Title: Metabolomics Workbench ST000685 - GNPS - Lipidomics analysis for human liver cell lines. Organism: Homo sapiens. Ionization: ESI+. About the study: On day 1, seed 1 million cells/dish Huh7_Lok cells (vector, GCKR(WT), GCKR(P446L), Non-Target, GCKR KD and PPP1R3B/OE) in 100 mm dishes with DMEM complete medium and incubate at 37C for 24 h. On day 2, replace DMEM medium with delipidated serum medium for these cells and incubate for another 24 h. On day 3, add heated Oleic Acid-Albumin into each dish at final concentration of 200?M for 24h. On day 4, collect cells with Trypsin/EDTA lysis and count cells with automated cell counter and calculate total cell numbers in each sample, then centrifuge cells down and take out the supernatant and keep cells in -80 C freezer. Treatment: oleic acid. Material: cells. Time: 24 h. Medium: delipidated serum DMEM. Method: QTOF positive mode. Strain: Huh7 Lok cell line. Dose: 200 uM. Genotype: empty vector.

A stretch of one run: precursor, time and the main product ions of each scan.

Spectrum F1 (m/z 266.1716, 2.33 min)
m/z (Th), RA
121.028, 1
121.038, 1
149.022, 29
150.025, 39
165.003, 10
206.088, 10
249.172, 3
266.171, 100

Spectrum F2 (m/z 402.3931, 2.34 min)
m/z (Th), RA
57.076, 1
123.116, 1
132.101, 7
150.111, 1
237.221, 1
275.013, 1
282.135, 2
283.263, 20
301.154, 1
316.171, 1
321.241, 2
342.097, 3
345.222, 1
358.368, 5
360.186, 5
361.188, 17
367.295, 3
385.289, 4
385.330, 5
402.395, 100

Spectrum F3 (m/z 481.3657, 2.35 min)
m/z (Th), RA
341.305, 3
345.209, 3
421.294, 2
431.340, 2
437.182, 3
440.319, 2
447.304, 2
463.340, 7
479.828, 1
481.365, 100

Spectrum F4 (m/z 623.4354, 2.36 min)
m/z (Th), RA
211.087, 1
261.038, 2
297.070, 1
345.209, 45
363.215, 2
363.223, 7
482.321, 4
482.354, 3
503.214, 5
579.284, 4
621.417, 1
623.429, 100

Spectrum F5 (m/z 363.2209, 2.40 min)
m/z (Th), RA
149.023, 2
285.223, 1
290.221, 1
303.231, 11
319.258, 2
320.200, 2
321.212, 13
321.237, 2
322.214, 100
339.224, 3
340.226, 27
345.207, 3
358.237, 2

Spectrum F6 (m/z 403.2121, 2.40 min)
m/z (Th), RA
197.078, 1
284.266, 2
320.187, 2
321.210, 100
339.220, 26
343.200, 10
345.210, 5
362.200, 1
362.237, 7
384.948, 3
403.212, 72

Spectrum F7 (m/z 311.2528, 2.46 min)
m/z (Th), RA
69.075, 2
73.077, 1
95.085, 1
121.104, 1
123.118, 1
127.090, 1
136.930, 1
137.139, 1
162.125, 3
184.072, 2
247.240, 1
261.144, 2
281.293, 1
282.279, 58
293.251, 1
294.208, 3
311.254, 100

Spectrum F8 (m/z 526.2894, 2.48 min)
m/z (Th), RA
124.936, 1
167.978, 5
184.073, 2
185.074, 1
185.989, 1
186.076, 1
465.235, 51
483.243, 2
508.365, 1
524.592, 1
526.287, 100

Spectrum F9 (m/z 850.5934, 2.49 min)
m/z (Th), RA
104.107, 2
184.075, 2
465.235, 18
487.280, 13
546.354, 58
568.334, 10
667.453, 8
709.468, 1
789.419, 1
789.484, 1
791.447, 14
806.481, 1
807.440, 2
832.524, 1
847.815, 1
850.590, 100

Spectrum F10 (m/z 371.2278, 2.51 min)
m/z (Th), RA
57.073, 1
59.060, 1
59.067, 1
71.088, 1
83.048, 1
85.101, 1
101.059, 2
110.972, 1
111.044, 6
129.054, 11
147.065, 2
219.069, 1
241.183, 2
255.224, 1
259.191, 3
268.260, 1
311.253, 25
312.302, 2
321.276, 1
354.304, 1
356.225, 1
371.229, 100

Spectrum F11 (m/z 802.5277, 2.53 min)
m/z (Th), RA
184.073, 1
283.265, 2
310.309, 1
459.217, 20
464.241, 1
477.230, 11
518.598, 1
520.271, 58
538.284, 4
643.459, 1
659.293, 1
660.283, 2
661.468, 1
701.433, 4
741.472, 28
742.300, 3
742.479, 3
743.463, 1
784.490, 1
784.515, 1
799.958, 2
802.528, 100

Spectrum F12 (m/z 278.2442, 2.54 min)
m/z (Th), RA
121.029, 7
149.023, 100
158.016, 1
205.086, 26
278.248, 7

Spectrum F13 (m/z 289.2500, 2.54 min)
m/z (Th), RA
105.071, 2
121.066, 1
135.082, 3
149.094, 5
161.099, 1
161.130, 3
163.115, 5
177.126, 1
189.127, 31
204.153, 4
205.159, 5
219.171, 1
231.178, 2
259.203, 3
289.252, 100

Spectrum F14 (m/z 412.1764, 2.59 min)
m/z (Th), RA
59.063, 4
59.072, 1
121.101, 4
211.101, 4
247.127, 6
309.220, 5
371.224, 34
376.323, 18
389.242, 24
412.174, 100

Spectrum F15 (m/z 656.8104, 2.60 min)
m/z (Th), RA
337.024, 3
393.085, 4
469.121, 3
470.123, 1
525.180, 11
526.188, 1
527.187, 3
528.188, 4
581.245, 46
582.251, 7
583.252, 19
584.253, 19
600.269, 2
637.306, 100
638.309, 23
639.313, 29
639.346, 1
640.316, 60
648.298, 3
648.795, 2
654.332, 14
656.808, 25

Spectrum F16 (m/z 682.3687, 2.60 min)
m/z (Th), RA
525.179, 3
581.241, 11
637.304, 21
682.363, 100

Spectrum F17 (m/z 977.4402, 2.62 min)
m/z (Th), RA
659.287, 100
659.790, 2
660.292, 15
977.437, 64

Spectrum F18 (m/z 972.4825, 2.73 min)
m/z (Th), RA
335.128, 3
336.128, 2
581.241, 15
637.306, 100
638.311, 15
654.331, 18
655.337, 5
659.283, 3
660.295, 3
912.489, 1
972.480, 17

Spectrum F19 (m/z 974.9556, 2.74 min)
m/z (Th), RA
525.177, 2
581.246, 15
582.240, 2
635.275, 2
637.306, 100
638.310, 18
639.316, 1
654.331, 12
655.331, 4
659.287, 68
660.291, 14
945.011, 1
966.450, 7
974.958, 56

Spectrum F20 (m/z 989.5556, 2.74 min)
m/z (Th), RA
353.243, 14
659.287, 40
986.363, 1
989.543, 100

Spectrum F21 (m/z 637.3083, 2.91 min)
m/z (Th), RA
147.116, 1
239.045, 1
337.022, 5
393.085, 6
469.118, 2
525.180, 12
577.264, 1
581.243, 50
635.263, 1
637.305, 100

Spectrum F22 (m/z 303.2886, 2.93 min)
m/z (Th), RA
57.071, 14
59.062, 16
71.086, 4
88.112, 9
107.067, 29
121.026, 20
149.021, 100
167.047, 6
220.971, 66
285.177, 16
285.216, 12

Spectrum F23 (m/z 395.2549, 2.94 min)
m/z (Th), RA
83.084, 1
123.114, 1
125.097, 1
149.131, 1
173.131, 2
195.121, 6
209.134, 1
223.151, 1
267.211, 2
321.214, 12
321.229, 3
335.226, 22
335.253, 3
339.207, 2
339.222, 5
345.279, 1
353.236, 3
377.315, 1
377.333, 2
395.255, 100

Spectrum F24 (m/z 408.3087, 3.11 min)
m/z (Th), RA
81.019, 13
94.026, 6
136.072, 4
149.022, 5
150.087, 6
164.106, 6
178.119, 6
192.135, 6
195.122, 11
206.150, 11
220.165, 8
221.175, 72
222.184, 4
236.162, 8
248.159, 6
249.171, 6
250.177, 100
266.172, 36
362.304, 16
391.346, 6
406.292, 20
408.309, 80

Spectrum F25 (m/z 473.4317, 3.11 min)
m/z (Th), RA
88.113, 100
413.266, 9
473.433, 79

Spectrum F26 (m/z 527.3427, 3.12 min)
m/z (Th), RA
212.107, 1
245.085, 10
328.203, 1
445.235, 1
467.262, 1
525.626, 1
527.342, 100

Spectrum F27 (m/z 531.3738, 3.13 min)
m/z (Th), RA
59.062, 1
81.046, 1
105.028, 1
122.070, 26
126.037, 1
186.994, 1
329.242, 2
367.280, 1
373.240, 1
384.297, 1
410.311, 22
471.189, 1
471.260, 3
472.290, 1
475.426, 1
531.375, 100

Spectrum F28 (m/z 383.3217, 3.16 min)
m/z (Th), RA
81.071, 2
95.086, 2
107.085, 2
109.101, 2
135.114, 2
161.132, 2
175.151, 2
191.177, 2
253.211, 2
273.258, 10
282.276, 2
291.269, 13
301.141, 21
309.217, 5
323.225, 100
327.220, 2
341.236, 37
359.252, 4
365.301, 4
365.323, 6
365.356, 1
383.322, 44

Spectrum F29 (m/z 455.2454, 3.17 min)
m/z (Th), RA
302.146, 2
367.291, 4
369.234, 1
373.238, 2
411.273, 9
413.265, 8
414.267, 11
414.283, 2
438.358, 3
455.245, 100

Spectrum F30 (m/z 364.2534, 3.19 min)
m/z (Th), RA
57.070, 3
58.075, 2
71.088, 3
72.090, 1
97.103, 3
137.134, 1
149.023, 3
150.027, 4
151.096, 2
236.248, 3
237.248, 1
253.257, 9
254.255, 4
255.256, 11
273.283, 2
323.225, 63
327.286, 7
328.291, 8
329.295, 100
341.235, 24
347.305, 44
359.245, 3

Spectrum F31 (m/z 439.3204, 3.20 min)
m/z (Th), RA
155.041, 1
184.082, 2
239.150, 1
240.151, 1
250.177, 1
336.150, 1
338.198, 11
342.193, 1
351.318, 3
356.212, 5
376.318, 3
379.223, 2
379.255, 14
397.234, 1
439.318, 100

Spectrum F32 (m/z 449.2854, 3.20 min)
m/z (Th), RA
59.064, 2
104.992, 8
137.019, 2
307.248, 2
315.229, 6
325.258, 2
333.243, 2
366.111, 2
367.283, 100
389.263, 35
389.346, 2
417.339, 3
431.401, 3
449.287, 23

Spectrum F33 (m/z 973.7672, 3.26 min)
m/z (Th), RA
437.259, 3
615.463, 8
629.477, 6
689.500, 75
913.495, 1
913.527, 1
913.742, 2
931.757, 1
955.512, 1
965.004, 1
970.655, 1
973.773, 100

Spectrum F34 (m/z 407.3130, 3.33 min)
m/z (Th), RA
124.077, 1
135.079, 1
155.010, 2
164.104, 1
182.156, 1
221.173, 4
250.177, 5
266.171, 5
275.137, 1
308.302, 1
310.313, 1
321.195, 1
336.764, 3
342.231, 1
347.220, 1
349.243, 7
366.220, 1
367.254, 3
367.270, 1
389.301, 2
389.343, 5
407.312, 100

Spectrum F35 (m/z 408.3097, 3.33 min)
m/z (Th), RA
81.018, 15
94.026, 5
136.072, 4
149.022, 4
150.089, 5
164.103, 5
178.119, 9
192.135, 7
195.121, 3
206.151, 10
220.166, 9
221.174, 85
222.182, 4
236.161, 6
248.163, 5
249.168, 3
250.177, 100
266.172, 27
294.168, 7
362.303, 30
391.343, 4
408.309, 48

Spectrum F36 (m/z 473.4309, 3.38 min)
m/z (Th), RA
59.063, 4
88.112, 28
88.122, 8
226.185, 7
349.268, 7
353.154, 2
353.235, 69
355.259, 14
371.245, 37
413.265, 100
413.303, 17
415.278, 22
431.245, 10
432.250, 47
455.306, 3
455.335, 10
456.349, 8
473.432, 50

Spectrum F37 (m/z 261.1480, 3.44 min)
m/z (Th), RA
98.975, 100
99.977, 11
140.000, 7
140.007, 12
140.964, 13
141.005, 47
158.995, 21
159.035, 18
159.997, 10
160.034, 14
160.045, 11
177.049, 15
220.057, 4

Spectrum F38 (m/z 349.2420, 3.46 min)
m/z (Th), RA
88.112, 3
89.061, 1
137.093, 1
149.016, 4
244.883, 7
286.900, 7
314.928, 11
331.954, 12
332.933, 6
349.240, 100

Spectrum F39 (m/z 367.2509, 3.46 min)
m/z (Th), RA
81.072, 4
88.113, 100
89.115, 56
95.085, 4
137.143, 5
139.145, 5
161.131, 3
180.108, 4
301.140, 7
322.311, 8

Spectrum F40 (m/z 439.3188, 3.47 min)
m/z (Th), RA
88.113, 1
119.084, 3
149.021, 2
239.147, 3
250.179, 2
285.163, 2
338.251, 2
356.207, 4
376.321, 13
379.136, 4
398.296, 6
421.304, 6
439.317, 100

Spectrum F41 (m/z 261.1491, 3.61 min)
m/z (Th), RA
56.971, 7
98.975, 100
99.980, 26
105.068, 3
116.985, 3
128.951, 8
140.000, 35
140.962, 5
141.004, 23
158.009, 3
158.998, 12
159.031, 24
159.044, 6
159.999, 17
160.036, 22
178.010, 5
178.046, 7
201.061, 12
202.938, 8
230.188, 8

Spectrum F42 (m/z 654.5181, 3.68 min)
m/z (Th), RA
129.049, 1
133.086, 2
256.297, 1
270.316, 6
310.305, 1
311.296, 58
337.020, 1
376.319, 1
525.178, 2
542.158, 4
567.507, 1
581.238, 10
594.358, 1
597.222, 1
598.209, 1
598.224, 3
637.306, 23
637.331, 1
637.368, 1
637.487, 13
638.311, 1
654.516, 100

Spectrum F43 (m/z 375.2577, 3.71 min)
m/z (Th), RA
57.075, 3
119.017, 2
135.113, 2
216.953, 2
229.938, 5
256.965, 9
315.038, 5
375.257, 100

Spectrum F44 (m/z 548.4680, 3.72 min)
m/z (Th), RA
270.315, 100
548.469, 20

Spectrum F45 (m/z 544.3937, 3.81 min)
m/z (Th), RA
88.111, 25
224.015, 1
227.082, 2
266.167, 2
309.276, 1
397.296, 3
401.228, 1
459.879, 2
485.257, 5
509.330, 5
526.918, 3
527.378, 3
527.469, 1
544.393, 100

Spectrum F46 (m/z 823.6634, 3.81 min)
m/z (Th), RA
184.070, 3
185.074, 1
423.323, 100
441.329, 3
479.338, 1
640.448, 9
663.503, 2
664.478, 3
664.512, 4
682.501, 12
763.795, 1
764.457, 12
784.139, 2
793.398, 2
805.520, 7
805.553, 1
823.656, 96

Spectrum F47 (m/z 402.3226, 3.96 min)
m/z (Th), RA
57.073, 1
71.089, 1
88.116, 1
95.086, 1
127.109, 1
131.052, 1
175.110, 1
179.104, 1
247.134, 2
257.000, 2
257.186, 1
275.016, 1
283.261, 15
293.286, 1
301.135, 2
340.357, 6
342.096, 2
367.322, 2
384.333, 8
385.293, 13
385.334, 2
402.324, 100

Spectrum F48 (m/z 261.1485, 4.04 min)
m/z (Th), RA
98.974, 100
99.979, 38
99.990, 6
116.982, 20
140.000, 15
140.967, 15
149.024, 46
158.997, 8
159.034, 55
160.001, 40
160.032, 24
160.042, 15
177.044, 17
201.063, 36

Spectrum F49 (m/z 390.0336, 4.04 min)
m/z (Th), RA
149.022, 100
167.032, 16
279.158, 4
355.325, 10

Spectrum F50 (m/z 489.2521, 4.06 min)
m/z (Th), RA
56.965, 1
160.988, 7
167.071, 3
169.089, 4
187.097, 1
204.979, 22
222.990, 9
265.000, 4
273.116, 9
291.125, 4
309.136, 1
317.107, 45
335.115, 27
353.127, 7
377.130, 18
395.139, 6
454.361, 1
489.254, 100

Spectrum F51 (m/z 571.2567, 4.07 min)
m/z (Th), RA
301.141, 6
413.267, 100
529.234, 1
571.256, 58

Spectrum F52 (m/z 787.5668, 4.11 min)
m/z (Th), RA
173.041, 3
184.072, 4
285.167, 6
303.178, 1
396.290, 1
397.293, 66
415.304, 12
728.453, 1
787.572, 100

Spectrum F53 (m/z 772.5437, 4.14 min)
m/z (Th), RA
184.072, 13
313.273, 1
587.502, 1
588.472, 1
589.471, 2
613.483, 2
631.491, 4
654.414, 1
712.467, 1
713.465, 3
736.492, 1
754.537, 13
755.584, 1
772.547, 100

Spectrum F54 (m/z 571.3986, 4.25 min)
m/z (Th), RA
59.061, 1
301.143, 1
313.245, 1
413.267, 17
413.705, 1
511.193, 3
511.258, 1
513.219, 1
529.244, 1
553.430, 1
569.574, 1
571.397, 100

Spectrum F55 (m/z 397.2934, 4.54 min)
m/z (Th), RA
59.061, 13
60.082, 1
83.088, 1
95.084, 2
97.103, 3
123.116, 1
137.137, 2
155.031, 15
173.041, 33
180.979, 1
207.213, 2
232.957, 3
285.169, 23
295.234, 3
295.280, 5
303.188, 3
333.237, 1
338.338, 2
339.342, 6
347.287, 2
380.362, 2
397.293, 100

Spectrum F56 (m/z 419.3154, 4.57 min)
m/z (Th), RA
57.070, 4
57.075, 4
71.086, 29
85.101, 8
127.148, 20
149.023, 100
167.033, 10
184.071, 2
275.164, 23
293.172, 15
332.970, 2
363.176, 8
419.319, 87

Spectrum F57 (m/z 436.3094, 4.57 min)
m/z (Th), RA
149.023, 31
167.035, 8
184.071, 8
374.278, 11
376.259, 6
376.290, 57
379.380, 4
391.287, 30
392.281, 5
394.301, 17
419.306, 2
419.371, 7
436.313, 100

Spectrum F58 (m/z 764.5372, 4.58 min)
m/z (Th), RA
184.072, 17
284.327, 1
337.278, 1
339.288, 1
579.534, 2
579.550, 1
581.416, 1
604.381, 1
623.502, 12
634.400, 1
721.445, 1
730.533, 1
746.517, 1
746.549, 2
762.041, 1
764.541, 100

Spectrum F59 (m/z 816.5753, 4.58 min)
m/z (Th), RA
184.072, 18
341.303, 3
477.353, 1
479.375, 1
639.503, 2
657.509, 2
674.443, 1
675.519, 4
714.477, 1
737.479, 1
757.490, 1
780.523, 2
780.557, 1
782.571, 8
798.562, 20
816.572, 100

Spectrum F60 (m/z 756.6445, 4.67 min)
m/z (Th), RA
184.072, 2
284.331, 100
615.498, 2
756.642, 77

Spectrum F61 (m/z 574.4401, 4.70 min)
m/z (Th), RA
102.127, 71
236.162, 21
237.164, 5
279.162, 6
284.329, 100
411.316, 57
427.303, 43
473.315, 88
574.446, 82

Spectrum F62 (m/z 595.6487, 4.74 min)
m/z (Th), RA
284.330, 100
310.309, 1
577.485, 6
577.531, 3
595.646, 13

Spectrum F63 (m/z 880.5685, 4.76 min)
m/z (Th), RA
284.328, 1
284.340, 1
385.271, 1
609.487, 1
611.462, 1
695.505, 13
697.505, 8
735.469, 3
750.410, 1
763.490, 1
798.562, 1
820.480, 2
821.491, 16
822.570, 2
862.584, 1
877.708, 1
880.567, 100
